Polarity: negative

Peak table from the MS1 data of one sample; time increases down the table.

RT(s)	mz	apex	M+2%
4	182.947	2.0e0	-
5	115.923	9.1e0	-
5	118.988	6.1e0	-
5	101.938	5.1e0	-
6	620.025	3.0e0	-
7	145.927	1.1e1	-
7	116.928	3.5e1	-
8	103.922	1.4e1	-
8	178.974	1.1e1	-
8	156.898	5.3e0	-
8	162.899	1.1e1	-
9	152.907	5.1e0	-
9	233.898	4.1e0	-
9	102.947	2.7e1	-
9	115.923	1.0e1	-
10	183.018	1.2e1	-
10	218.864	1.0e1	-
10	159.894	6.1e0	-
10	424.823	5.1e0	-
10	147.897	2.0e0	-
11	134.986	1.1e1	-
12	145.931	1.2e1	-
12	146.892	6.1e0	-
12	172.862	5.1e0	-
12	188.933	2.0e0	-
12	206.976	2.2e1	-
12	100.932	9.1e0	-
12	615.707	4.1e0	-
12	104.923	3.0e0	-
13	344.857	3.0e0	-
13	498.793	3.0e0	-
13	296.858	2.0e0	-
13	182.894	2.0e0	-
14	144.881	2.0e0	-
15	103.920	1.6e1	-
15	128.925	6.1e0	-
16	156.897	5.1e0	-
16	178.967	5.1e0	-
16	218.870	1.0e1	-
17	137.008	3.8e1	-
17	206.966	1.5e1	-
17	148.897	3.0e0	-
17	115.919	7.6e0	-
17	171.878	5.1e0	-
17	105.938	4.1e0	-
17	531.688	2.0e0	-
18	118.946	4.1e0	-
20	134.990	1.5e1	-
20	162.983	1.1e1	-
20	609.668	2.0e0	-
20	101.939	4.1e0	-
21	190.930	1.6e1	-
21	118.993	7.7e0	-
21	307.863	7.1e0	-
21	161.897	6.5e0	-
21	164.897	5.1e0	-
22	217.862	1.1e1	-
23	178.982	1.2e1	-
23	183.015	1.5e1	-
24	206.975	1.9e1	-
24	174.880	1.1e1	-
24	115.917	6.1e0	-
24	132.874	5.6e0	-
24	465.789	3.0e0	-
24	150.906	3.0e0	-
25	137.009	4.4e1	-
25	178.852	3.0e0	-
25	103.919	1.1e1	-
26	180.895	6.1e0	-
26	352.850	1.3e1	-
28	176.861	4.1e0	-
28	430.796	2.0e0	-
29	183.018	1.0e1	-
29	112.981	2.0e0	-
30	475.799	2.0e0	-
30	162.895	9.2e0	-
30	101.938	7.1e0	-
30	207.920	3.0e0	-
31	117.929	8.1e0	-
31	173.872	2.1e1	-
31	161.891	3.0e0	-
32	164.896	6.1e0	-
32	129.876	3.0e0	-
32	130.892	5.1e0	-
32	156.894	4.1e0	-
32	118.988	4.1e0	-
32	132.908	2.0e0	-
33	138.014	3.0e0	-
33	308.822	2.0e0	-
33	103.922	1.0e1	-
35	146.935	1.6e1	-
35	158.894	6.1e0	-
35	161.902	3.0e0	-
36	173.876	1.9e1	-
36	183.013	1.7e1	-
36	145.932	1.3e1	-
38	173.872	1.3e1	-
38	115.919	8.1e0	-
38	469.777	5.1e0	-
38	265.822	3.0e0	-
39	190.927	1.9e1	-
39	146.939	1.7e1	-
40	178.973	1.7e1	-
40	164.904	6.0e0	-
40	163.884	2.0e0	-
40	162.985	2.1e1	-
40	134.988	1.9e1	-
40	118.992	1.8e1	-
40	352.849	1.0e1	-
42	460.869	1.6e1	-
43	228.968	4.2e1	-
43	420.894	3.7e1	-
43	972.813	3.3e1	-
43	360.936	2.1e1	-
43	702.864	1.6e1	-
43	1000.780	1.5e1	-
43	973.826	4.7e1	-
43	777.809	4.5e1	-
43	540.878	4.4e1	-
43	1007.767	2.8e1	-
43	790.784	1.7e1	-
43	216.964	1.7e1	-
43	933.706	1.3e1	-
44	146.963	5.0e1	-
44	768.744	1.1e1	-
48	592.911	5.0e1	-
52	804.922	3.2e1	-
53	371.801	2.3e1	-
53	380.968	2.0e1	-
54	640.197	1.9e1	-
54	784.966	4.3e1	-
55	211.904	1.8e1	-
55	549.051	4.9e1	-
55	313.115	2.7e1	-
55	701.963	1.4e1	-
56	463.032	4.8e1	-
56	135.924	5.0e1	-
57	945.082	4.5e1	-
57	117.019	4.3e1	-
58	742.077	4.1e1	-
58	129.019	4.1e1	-
58	834.081	3.2e1	-
58	739.053	4.1e1	-
58	360.716	4.0e1	-
58	135.025	3.3e1	-
60	343.108	1.3e1	-
60	700.968	5.0e1	-
60	368.812	4.6e1	-
60	528.048	3.3e1	-
60	224.810	3.3e1	-
60	197.809	1.9e1	-
60	239.909	1.3e1	-
61	226.805	2.7e1	-
61	384.771	2.4e1	-
61	370.807	2.1e1	-
61	383.765	2.4e1	-
61	346.817	1.8e1	-
62	617.951	3.3e1	-
62	248.846	3.0e1	-
62	748.870	2.5e1	-
62	628.908	1.9e1	-
62	739.956	1.5e1	-
62	520.701	1.2e1	-
62	145.011	1.2e1	-
62	323.027	3.9e1	-
62	617.960	3.5e1	-
62	492.994	2.8e1	-
62	549.057	2.7e1	-
63	286.804	3.4e1	-
63	423.023	2.1e1	-
63	129.015	1.6e1	-
63	889.763	8.1e0	-
64	239.904	1.6e1	-
64	161.047	6.7e0	-
65	322.862	2.6e1	-
65	270.834	1.6e1	-
65	101.022	7.2e0	-
65	323.031	3.3e1	-
65	173.010	2.4e1	-
65	152.897	2.0e1	-
66	112.988	2.2e1	-
66	566.150	4.1e1	-
66	535.030	3.5e1	-
66	216.902	8.1e0	-
67	323.893	3.4e1	-
67	324.871	1.2e1	-
67	333.055	1.1e1	-
68	152.891	2.1e1	-
68	183.016	1.3e1	-
68	358.917	1.2e1	-
68	114.938	1.0e1	-
68	145.011	1.0e1	-
68	640.100	1.0e1	-
68	160.896	6.1e0	-
68	654.032	2.9e1	-
68	737.066	2.0e1	-
68	505.173	1.7e1	-
68	170.969	1.3e1	-
68	424.028	9.1e0	-
68	158.938	5.1e0	-
69	549.156	1.1e1	-
69	656.070	7.1e0	-
69	376.031	1.4e1	-
69	116.007	9.1e0	-
70	491.975	1.3e1	-
70	557.081	9.1e0	-
70	566.045	4.3e1	-
70	805.906	4.1e0	-
71	136.865	6.1e0	-
71	162.890	7.2e0	-
72	116.929	3.2e1	-
72	288.801	1.1e1	-
72	111.005	6.7e0	-
73	137.010	3.6e1	-
73	399.932	2.0e1	-
73	178.880	4.1e0	-
73	323.887	2.8e1	-
73	132.864	1.7e1	-
73	248.854	1.4e1	-
73	168.892	9.1e0	-
73	145.060	8.9e0	-
73	344.964	8.1e0	-
74	417.952	3.0e1	-
74	359.997	2.6e1	-
74	281.088	1.3e1	-
74	741.113	1.0e1	-
74	186.855	7.1e0	-
74	398.874	6.1e0	-
74	111.010	8.2e0	-
75	603.019	2.0e1	-
75	119.036	6.1e0	-
76	116.929	2.9e1	-
76	330.038	7.1e0	-
76	145.066	9.1e0	-
76	245.053	4.1e0	-
77	172.005	7.1e0	-
78	782.222	2.5e1	-
78	675.942	7.1e0	-
78	101.024	6.5e0	-
79	159.894	6.1e0	-
80	229.017	4.1e0	-
80	143.043	2.4e1	-
80	620.024	1.3e1	-
80	315.953	1.1e1	-
81	137.008	3.8e1	-
81	314.999	9.1e0	-
81	566.042	1.9e1	-
81	268.907	1.3e1	-
82	486.022	1.2e1	-
83	606.075	9.1e0	-
83	493.951	5.1e1	-
84	226.881	2.2e1	-
84	546.852	2.1e1	-
84	233.933	1.0e1	-
84	134.979	1.0e1	-
84	428.954	4.9e1	-
84	479.957	1.5e1	-
84	160.009	8.1e0	-
84	179.050	8.1e0	-
85	1152.003	4.6e1	-
85	152.894	3.0e1	-
85	345.916	4.3e1	-
85	495.929	2.1e1	-
85	377.997	1.9e1	-
85	602.969	1.8e1	-
85	320.965	1.3e1	-
86	607.908	4.4e1	-
86	765.987	2.4e1	-
86	452.947	1.9e1	-
86	852.963	1.8e1	-
86	413.948	1.6e1	-
86	768.961	1.5e1	-
86	1101.050	1.5e1	-
86	764.063	1.2e1	-
86	527.960	3.5e1	-
86	359.231	2.3e1	-
86	168.894	1.8e1	-
86	400.005	1.7e1	-
87	508.913	4.4e1	-
87	745.058	3.5e1	-
87	195.977	3.2e1	-
87	554.926	3.1e1	-
87	1098.066	2.4e1	-
87	689.064	2.4e1	-
87	475.938	1.6e1	-
87	330.986	1.6e1	-
87	101.025	1.2e1	-
87	455.989	4.3e1	-
87	1128.003	3.0e1	-
87	1057.145	1.9e1	-
87	1166.978	1.8e1	-
87	1529.006	1.8e1	-
87	1796.134	1.7e1	-
87	183.016	1.5e1	-
87	600.052	9.1e0	-
87	1075.024	5.3e0	-
88	1436.097	4.4e1	-
88	1135.017	3.3e1	-
88	1137.025	3.3e1	-
88	760.010	3.0e1	-
88	1692.250	2.8e1	-
88	796.997	2.2e1	-
88	1438.070	2.0e1	-
88	1140.032	1.5e1	-
88	892.169	1.4e1	-
88	836.960	1.4e1	-
88	1425.103	1.2e1	-
88	441.969	8.1e0	-
88	721.041	3.2e1	-
88	1078.047	2.8e1	-
88	1153.984	2.7e1	-
88	1104.104	2.2e1	-
88	143.047	2.1e1	-
88	145.049	1.9e1	-
88	1527.019	1.8e1	-
88	811.984	1.6e1	-
88	179.045	1.3e1	-
88	511.915	1.3e1	-
89	867.945	4.5e1	-
89	278.069	3.4e1	-
89	705.057	2.3e1	-
89	307.083	2.1e1	-
89	778.970	2.0e1	-
89	1058.118	1.4e1	-
89	275.996	1.3e1	-
89	905.909	1.0e1	-
89	1114.052	5.0e1	-
89	840.118	1.5e1	-
89	344.026	1.5e1	-
89	338.062	1.0e1	-
90	254.082	3.4e1	-
90	840.900	1.7e1	-
90	812.983	1.4e1	-
90	510.893	1.4e1	-
90	160.012	8.1e0	-
90	774.967	3.4e1	-
90	1198.170	3.2e1	-
90	276.983	1.8e1	-
90	900.093	1.4e1	-
90	866.931	1.3e1	-
91	839.120	3.2e1	-
91	410.941	2.2e1	-
91	1383.161	2.1e1	-
91	429.955	1.7e1	-
91	1127.024	1.6e1	-
91	482.894	1.4e1	-
91	778.958	1.8e1	-
91	179.878	1.6e1	-
91	609.909	1.5e1	-
91	1059.061	1.0e1	-
92	527.963	3.3e1	-
92	330.985	2.1e1	-
92	246.844	5.1e0	-
92	774.983	4.3e1	-
92	1381.168	3.7e1	-
92	452.946	2.1e1	-
93	565.041	4.6e1	-
93	513.920	9.1e0	-
94	1528.010	1.9e1	-
94	920.877	1.3e1	-
94	311.923	7.1e0	-
94	891.167	2.5e1	-
94	168.888	2.5e1	-
94	164.971	1.2e1	-
94	105.955	6.4e0	-
95	511.919	1.8e1	-
95	179.997	4.0e1	-
95	820.159	2.5e1	-
95	260.011	2.1e1	-
95	363.030	2.1e1	-
95	523.014	2.0e1	-
95	840.903	1.6e1	-
96	1489.059	2.1e1	-
96	744.025	2.0e1	-
96	509.910	1.4e1	-
96	774.973	4.3e1	-
96	606.871	3.6e1	-
96	1525.991	2.9e1	-
96	1527.994	2.5e1	-
96	872.937	2.2e1	-
96	330.979	1.9e1	-
97	399.996	2.1e1	-
97	378.004	1.9e1	-
97	163.057	1.5e1	-
97	209.893	1.1e1	-
97	1181.954	1.0e1	-
97	869.949	4.4e1	-
97	765.969	4.3e1	-
97	851.925	3.5e1	-
97	179.882	2.7e1	-
97	275.990	2.1e1	-
98	870.935	4.9e1	-
98	1115.049	3.9e1	-
98	247.839	3.1e1	-
98	836.961	3.0e1	-
98	1459.109	2.6e1	-
98	814.007	1.3e1	-
98	566.043	8.1e0	-
98	520.079	4.9e1	-
98	1461.098	1.7e1	-
